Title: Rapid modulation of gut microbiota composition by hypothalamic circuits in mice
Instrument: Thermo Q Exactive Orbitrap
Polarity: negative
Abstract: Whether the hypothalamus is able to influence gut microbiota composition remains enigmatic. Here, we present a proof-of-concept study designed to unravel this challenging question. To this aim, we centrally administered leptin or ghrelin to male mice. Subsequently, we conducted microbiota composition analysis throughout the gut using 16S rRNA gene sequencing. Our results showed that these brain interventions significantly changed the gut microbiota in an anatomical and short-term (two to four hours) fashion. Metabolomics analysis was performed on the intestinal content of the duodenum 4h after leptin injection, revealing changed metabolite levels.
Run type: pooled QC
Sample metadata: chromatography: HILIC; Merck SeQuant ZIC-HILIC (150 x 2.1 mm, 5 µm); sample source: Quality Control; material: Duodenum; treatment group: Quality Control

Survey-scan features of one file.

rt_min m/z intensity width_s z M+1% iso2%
9.29 242.0518 3.8e5 16 - - -
9.29 288.9752 3.0e5 23 - - -
9.29 513.9951 2.8e5 19 - - -
9.29 295.1065 2.0e5 19 - - -
9.29 207.8373 1.4e5 42 - - -
9.29 355.1990 1.2e5 48 - - -
9.29 468.9806 1.1e5 16 - - -
9.29 313.2386 6.8e4 80 - - -
9.34 515.9925 2.8e5 19 - - -
9.34 317.0646 2.8e5 19 - - -
9.34 517.9889 2.7e5 19 - - -
9.34 180.0558 2.4e5 13 - - -
9.34 466.9833 2.3e5 16 - - -
9.34 519.9859 2.0e5 16 - - -
9.34 458.9949 1.7e5 16 - - -
9.34 269.1254 1.6e5 10 - - -
9.34 293.0101 1.3e5 16 - - -
9.34 144.0790 1.3e5 13 - - -
9.34 352.9888 1.2e5 16 - - -
9.34 319.0618 8.9e4 19 - - -
9.34 80.9822 6.9e4 19 - - -
9.34 80.9682 6.2e4 26 - - -
9.39 301.9825 7.9e5 19 - - -
9.39 462.9891 7.9e5 16 1 23 67
9.39 303.9795 7.5e5 19 - - -
9.39 250.9763 7.1e5 19 - - -
9.39 223.0859 7.0e5 22 1 11 32
9.39 246.9823 6.5e5 19 - - -
9.39 460.9920 5.7e5 19 - - -
9.39 165.0350 4.4e5 10 - - -
9.39 356.9833 4.2e5 19 - - -
9.39 299.9853 3.9e5 19 - - -
9.39 354.9862 3.8e5 19 - - -
9.39 409.9863 3.4e5 16 - - -
9.39 305.9768 2.8e5 19 - - -
9.39 185.0230 2.8e5 48 - - -
9.39 355.9842 2.6e5 16 - - -
9.39 407.9893 2.3e5 16 - - -
9.39 358.9802 1.7e5 16 - - -
9.39 411.9832 1.6e5 16 - - -
9.39 332.4784 1.6e5 19 - - -
9.39 357.9819 1.4e5 16 - - -
9.39 231.9531 1.1e5 19 - - -
9.39 432.1922 1.1e5 32 - - -
9.39 307.9735 9.5e4 19 - - -
9.39 468.1693 8.9e4 13 - - -
9.39 166.0649 8.9e4 19 - - -
9.39 384.4828 7.7e4 16 - - -
9.45 74.9404 8.3e5 19 - - -
9.45 106.9239 7.9e5 19 - - -
9.45 108.9210 7.8e5 19 - - -
9.45 409.1861 7.0e5 19 1 17 22
9.45 329.4828 5.8e5 13 - - -
9.45 80.9733 5.8e5 13 - - -
9.45 80.9777 5.8e5 26 1 10 75
9.45 373.2095 5.6e5 19 1 19 -
9.45 199.9710 5.2e5 19 - - -
9.45 328.4840 5.2e5 13 - - -
9.45 91.9673 4.9e5 19 - - -
9.45 330.4812 4.6e5 13 - - -
9.45 127.9447 4.3e5 13 - - -
9.45 327.4856 3.4e5 19 - - -
9.45 331.4798 3.0e5 16 - - -
9.45 197.0229 2.7e5 26 - - -
9.45 110.9182 2.6e5 13 - - -
9.45 176.9534 2.2e5 13 - - -
9.45 178.9506 2.2e5 13 - - -
9.45 146.9682 2.0e5 19 - - -
9.45 252.9736 1.9e5 19 - - -
9.45 80.9557 1.7e5 32 - - -
9.45 389.2466 1.4e5 35 - - -
9.45 94.9259 1.3e5 35 - - -
9.45 180.9478 1.3e5 16 - - -
9.45 125.0024 1.2e5 26 - - -
9.45 91.9908 1.2e5 48 - - -
9.45 489.4908 1.1e5 16 - - -
9.45 488.4916 1.1e5 16 - - -
9.45 187.0200 9.7e4 55 - - -
9.45 353.9872 9.3e4 16 - - -
9.51 201.8028 7.5e5 29 - - -
9.51 210.9322 6.5e5 16 - - -
9.51 258.1093 4.2e5 16 - - -
9.51 375.1710 1.7e5 13 - - -
9.51 205.8403 1.6e5 35 - - -
9.51 84.9766 1.6e5 35 - - -
9.51 259.0668 1.5e5 10 - - -
9.51 134.8959 1.3e5 48 - - -
9.51 159.8462 9.2e4 22 - - -
9.51 155.8668 8.9e4 26 - - -
9.56 291.0665 5.6e5 10 - - -
9.56 134.8663 4.9e5 102 - - -
9.56 208.9864 4.6e5 86 - - -
9.56 193.8162 4.3e5 29 - - -
9.56 411.1473 4.0e5 10 - - -
9.56 415.2198 3.5e5 13 - - -
9.56 223.9004 3.0e5 26 - - -
9.56 454.2667 2.9e5 9 - - -
9.56 200.9554 2.6e5 35 - - -
9.56 228.0106 2.4e5 16 - - -
9.56 92.9287 2.3e5 29 - - -
